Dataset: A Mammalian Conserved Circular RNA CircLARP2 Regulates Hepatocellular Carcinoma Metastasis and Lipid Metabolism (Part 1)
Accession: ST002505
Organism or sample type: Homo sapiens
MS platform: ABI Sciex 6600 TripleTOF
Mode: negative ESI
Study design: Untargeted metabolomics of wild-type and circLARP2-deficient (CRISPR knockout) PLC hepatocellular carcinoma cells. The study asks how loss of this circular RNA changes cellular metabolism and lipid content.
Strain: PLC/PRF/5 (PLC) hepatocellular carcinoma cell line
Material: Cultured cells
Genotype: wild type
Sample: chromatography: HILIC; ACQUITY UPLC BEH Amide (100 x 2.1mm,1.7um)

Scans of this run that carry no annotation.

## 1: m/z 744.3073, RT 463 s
strong (>30%): 744.3076
medium (5-30%): 408.0022 443.1356 732.0491
weak (<5%): 301.0594 384.9640 384.9888 597.2539 615.2441 652.0719 696.2552 700.2466 700.2802 714.2822 726.2742 726.2969 731.9997 741.9709

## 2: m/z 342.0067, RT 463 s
strong (>30%): 78.9591 96.9691
medium (5-30%): 156.9369 171.0059 178.8837

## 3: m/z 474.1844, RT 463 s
strong (>30%): 96.9733 168.9907 226.1203 300.0485
medium (5-30%): 78.9554 113.0362 128.0329 199.0082 208.1073 227.1060 227.1124 298.1360 301.0570 302.0501 302.0672 358.1700 359.1572 474.1779

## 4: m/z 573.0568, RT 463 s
strong (>30%): 271.9988 300.0461
medium (5-30%): 78.9604 96.9677 134.0467 194.0170 199.0003 211.0017 273.0403 313.0275 323.0254 324.0212 328.0324 328.0477 329.0359 437.0603 438.0714 503.1300

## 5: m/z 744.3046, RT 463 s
strong (>30%): 744.2999
medium (5-30%): 732.0491
weak (<5%): 78.9517 272.9567 338.9841 366.0067 384.9915 407.9937 408.0107 443.1179 443.1386 597.2780 615.2476 632.0378 682.2740 700.2727 726.2818 741.9863

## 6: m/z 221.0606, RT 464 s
strong (>30%): 78.9604 120.0111 134.0337

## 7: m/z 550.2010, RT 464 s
strong (>30%): 78.9591 213.0908 323.0253 532.1713
medium (5-30%): 96.9663 113.0272 168.9961 243.0308 300.0508 311.0987 333.1368 346.0521 368.1145 378.0204 402.9966 412.1422 431.1347 488.1615

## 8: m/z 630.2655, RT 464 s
strong (>30%): 322.0437 323.0430 630.2620
medium (5-30%): 78.9604 96.9663 128.0345 243.0286 307.0376 316.1227 324.0489 387.0012 441.1825 533.0891 550.1356 550.1488 612.2397

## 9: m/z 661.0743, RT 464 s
strong (>30%): 300.0557 527.0782 625.0590 643.0468 643.0681 661.0692
medium (5-30%): 96.9691 342.0072 346.0521 352.1429 360.0204 370.1581 421.9760 467.1603 467.1755 468.1844 540.0479 583.1115

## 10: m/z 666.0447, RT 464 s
strong (>30%): 300.0435 323.0203 462.9604 527.0653 625.0590 630.0116 648.0270 661.0583 661.0909
medium (5-30%): 342.0202 352.1429 362.0094 365.0368 370.1554 384.9859 403.9535 421.9558 439.9968

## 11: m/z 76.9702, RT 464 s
strong (>30%): 59.9654 76.9728

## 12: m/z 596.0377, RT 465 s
strong (>30%): 300.0557 323.0203
medium (5-30%): 96.9705 198.9983 259.0132 271.9918 324.0312

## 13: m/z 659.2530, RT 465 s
strong (>30%): 322.0411 352.1535 467.1755 641.2308 659.2568
medium (5-30%): 270.0764 312.0486 313.0398 313.0522 323.0278 346.0521 370.1581 485.2074 623.2371

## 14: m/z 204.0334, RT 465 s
strong (>30%): 78.9591 82.0669 87.0094 88.0387 111.0076 111.0165 132.0289

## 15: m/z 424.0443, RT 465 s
strong (>30%): 78.9616
medium (5-30%): 96.9746 99.9991 125.0440 134.0223 134.0434 140.0139 165.0700 171.0776 174.9514 178.8724 178.8799 179.8830 209.0509 225.0566 253.0552 388.0108 406.0149

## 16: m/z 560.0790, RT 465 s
strong (>30%): 96.9691 259.0246 300.0460
medium (5-30%): 78.9579 199.0003
weak (<5%): 168.9906

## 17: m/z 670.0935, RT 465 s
strong (>30%): 300.0485 323.0279
medium (5-30%): 259.0268 346.0495
weak (<5%): 78.9604 96.9677

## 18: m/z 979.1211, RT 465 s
strong (>30%): 979.1261
medium (5-30%): 323.0304 346.0547
weak (<5%): 78.9579 96.9732 259.0223 300.0411 402.9854 634.0529 650.0425 650.0676 670.0812 673.0926 805.9572 805.9971 828.0789 948.9841 976.0331

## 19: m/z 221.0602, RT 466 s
strong (>30%): 59.0192 78.9616 120.0157 134.0304

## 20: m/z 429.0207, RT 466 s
strong (>30%): 78.9566 96.9691 168.9943
medium (5-30%): 143.0445 225.0229 241.0131 259.0200

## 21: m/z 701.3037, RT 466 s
strong (>30%): 323.0279 701.3066
medium (5-30%): 96.9705 259.0200 512.2321 683.2836 683.3167
weak (<5%): 187.0061 383.1932

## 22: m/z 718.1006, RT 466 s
strong (>30%): 371.0400 718.0951
medium (5-30%): 96.9719 259.0200 323.0279 426.0412 458.1027 498.0307 683.3130 701.2881 701.3141 702.2856 702.3229
weak (<5%): 150.9727 268.0090 300.0314 300.0509 417.1207

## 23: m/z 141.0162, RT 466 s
strong (>30%): 59.0170

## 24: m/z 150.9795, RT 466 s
strong (>30%): 59.0095 59.0160 78.9554

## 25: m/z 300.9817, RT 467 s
strong (>30%): 78.9604 96.9691
weak (<5%): 138.9783

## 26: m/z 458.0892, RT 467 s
strong (>30%): 78.9579 96.9691 123.0549 155.0450 171.0463 185.0589 196.0735 210.9976 346.0547
medium (5-30%): 74.0208 132.0289 197.0625 215.0665 217.0307 240.9629 300.0581 305.0931 312.9553

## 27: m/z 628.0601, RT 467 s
strong (>30%): 323.0253 628.0593
medium (5-30%): 78.9541 96.9718 168.9833 183.0744 198.9190 210.9996 259.0110 259.0245 272.9474 282.0336 300.0387 322.0437 346.0495 401.9931 424.9745 592.0079

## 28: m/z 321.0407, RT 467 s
strong (>30%): 78.9591 137.0732
medium (5-30%): 41.9961 74.0244 95.0265 96.9732 97.0397 100.0061 105.9964 123.0611 140.0188 152.0346 153.0673 158.9269 163.0506 165.0609 197.0605 241.0480

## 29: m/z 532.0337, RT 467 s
strong (>30%): 96.9677 259.0200 271.9987 300.0484
medium (5-30%): 78.9566 101.0247 158.9269 168.9888 179.0472 198.9983 231.0211 275.0803 282.0383 296.1232 302.0378 312.9503 323.0278 329.0179

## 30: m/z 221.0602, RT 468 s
strong (>30%): 78.9578 134.0238
medium (5-30%): 120.0156

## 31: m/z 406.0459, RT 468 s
strong (>30%): 78.9603 96.9704 230.0950 272.9565 274.0883
medium (5-30%): 125.0298 158.9251 163.0451 164.0334 173.0773 174.0603 174.9718 174.9903 176.9381 187.0886 212.0704 216.0690 294.9346

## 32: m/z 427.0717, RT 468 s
strong (>30%): 78.9603 134.0466 135.0490 158.9286
medium (5-30%): 96.9677 128.0360 143.0494 166.9781 171.0811 272.9635 273.9626 329.0483 409.0072
weak (<5%): 153.0654 160.9277 249.0587 290.9663 347.0538

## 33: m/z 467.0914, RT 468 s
strong (>30%): 78.9591 166.9709 300.0482 314.0996
medium (5-30%): 96.9677 136.9646 143.0478 167.0490 175.0145 227.0804 239.0646 296.0964 304.0581 346.0624 348.0780
weak (<5%): 105.9935 111.0150 128.0281

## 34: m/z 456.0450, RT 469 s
strong (>30%): 78.9566 96.9690 259.0266 300.0458
medium (5-30%): 100.0019 109.0414 123.0564 128.0328 130.0456 138.9782 154.9767 168.9905 169.0600 174.0399 185.0607 215.0685 234.9114 438.0064

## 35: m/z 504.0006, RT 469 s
strong (>30%): 467.9743
medium (5-30%): 78.9603 96.9677 260.0272 300.0458 346.0519 449.9706

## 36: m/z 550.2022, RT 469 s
strong (>30%): 290.9615
medium (5-30%): 78.9616 96.9690 111.0209 158.9286 215.0623 259.0154 289.0329 300.0434 323.0201 532.1873
weak (<5%): 96.9552 183.0762 224.9806 229.0093 282.0358 305.0193 313.0620

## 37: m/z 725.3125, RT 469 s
strong (>30%): 725.3046
medium (5-30%): 128.0392 192.9906 259.0176 290.9688 300.0507 401.9929 425.0757 426.0149 532.1743 550.1749 596.2614

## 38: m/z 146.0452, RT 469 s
strong (>30%): 102.0583

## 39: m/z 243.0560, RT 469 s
strong (>30%): 78.9604
medium (5-30%): 96.9719
weak (<5%): 113.0392

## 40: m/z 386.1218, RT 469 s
strong (>30%): 128.0345 158.9199
medium (5-30%): 78.9592 84.0479 96.9677 96.9816 110.0209 112.9331 146.0465 171.0078 175.9864 176.9308 195.0675 239.0626

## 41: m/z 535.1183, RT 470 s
strong (>30%): 96.9677 113.0347 259.0224 290.9762 323.0305
medium (5-30%): 78.9579 131.0475 145.0582 153.0725 196.0736 197.0586 210.0497 211.0018 267.1035 275.0944 311.1013 312.9529 384.9944

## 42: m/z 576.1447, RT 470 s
strong (>30%): 300.0510 402.9912
medium (5-30%): 96.9705 111.0210 158.9217 176.9383 199.0003 252.9793 272.9568 305.0270 323.0356 346.0679 384.9833 533.0276

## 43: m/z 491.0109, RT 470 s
strong (>30%): 78.9592 134.0484 158.9252 166.9728 323.0280 328.0426 408.0107 426.0153
medium (5-30%): 96.9705 174.9812 243.0287 261.0662 272.9661 290.9690 346.0732 403.0025

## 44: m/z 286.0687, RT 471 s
strong (>30%): 78.9591 80.9631 80.9707 96.9676 146.0412 148.9662

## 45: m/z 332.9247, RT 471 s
strong (>30%): 78.9591
medium (5-30%): 96.0084 96.9566 96.9704 102.0526 113.0331 128.0312 129.0444 141.0648 142.0646 146.0446 152.9942 158.9251 185.0588 186.0599 218.8913 241.0064 314.9020

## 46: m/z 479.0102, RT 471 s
strong (>30%): 78.9578 154.9767 323.0251
medium (5-30%): 96.9649 192.9965 210.9975 280.0194 290.9639 324.0234 442.9518 442.9696
weak (<5%): 96.9524 111.0120 211.0097 211.0220 272.9518 326.9692 443.9786

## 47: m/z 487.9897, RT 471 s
strong (>30%): 290.9687
medium (5-30%): 78.9591 96.9704 192.9887
weak (<5%): 323.0251

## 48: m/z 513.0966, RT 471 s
strong (>30%): 166.9745 174.0436 208.0260 272.0912 290.9783 304.0532
medium (5-30%): 78.9566 96.9704 130.0552 143.0477 169.0618 179.0471 197.0604 265.1457 286.0379 291.9283 323.0377 513.0971

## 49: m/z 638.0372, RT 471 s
strong (>30%): 290.9687
medium (5-30%): 346.0597 402.9908 577.0128

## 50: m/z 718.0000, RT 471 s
strong (>30%): 426.0206
medium (5-30%): 290.9663
weak (<5%): 402.9964

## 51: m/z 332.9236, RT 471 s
strong (>30%): 78.9591
medium (5-30%): 96.9663 128.0328 129.0364 141.0615 141.0682 142.0713 152.9942 174.9810 185.0531 186.0637 218.8934 241.0108 314.9045 314.9194

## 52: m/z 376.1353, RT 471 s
strong (>30%): 78.9591 128.0360 141.0665 185.0588
medium (5-30%): 96.9663 118.0472 127.0490 146.0446 167.0399 170.0479 186.0599 195.0712 211.0750 247.0934 332.9135

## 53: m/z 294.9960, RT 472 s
strong (>30%): 96.9690 111.0075
medium (5-30%): 42.9991 67.0185 78.9591 129.0204 136.9827 154.9994 199.0060

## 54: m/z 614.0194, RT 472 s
strong (>30%): 290.9710
medium (5-30%): 312.9426 323.0276

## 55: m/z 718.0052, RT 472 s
strong (>30%): 426.0263
medium (5-30%): 290.9687 323.0301
weak (<5%): 427.0188

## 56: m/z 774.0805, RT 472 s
strong (>30%): 290.9687 482.1044
medium (5-30%): 306.0779 426.0205 774.0742
weak (<5%): 272.0843 304.0580 323.0276 483.0984

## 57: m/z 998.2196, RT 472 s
strong (>30%): 290.9662 998.2247
medium (5-30%): 291.9738 426.0205 482.1044 483.0922 774.0703 774.3010 875.9583 876.0165 980.7922 995.0486

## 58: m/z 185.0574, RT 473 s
strong (>30%): 78.9603 96.9690

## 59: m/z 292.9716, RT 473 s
strong (>30%): 78.9591
medium (5-30%): 80.9631 96.9676 98.9759 160.9241 160.9330 174.9773 176.9792 176.9923 194.9927 212.9942 213.0065 292.9687

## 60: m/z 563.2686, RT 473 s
strong (>30%): 290.9687 323.0250
medium (5-30%): 78.9566 96.9676 158.9286 174.9791 241.0129 324.0284 338.9863 384.9911 402.9738 402.9963 443.2150
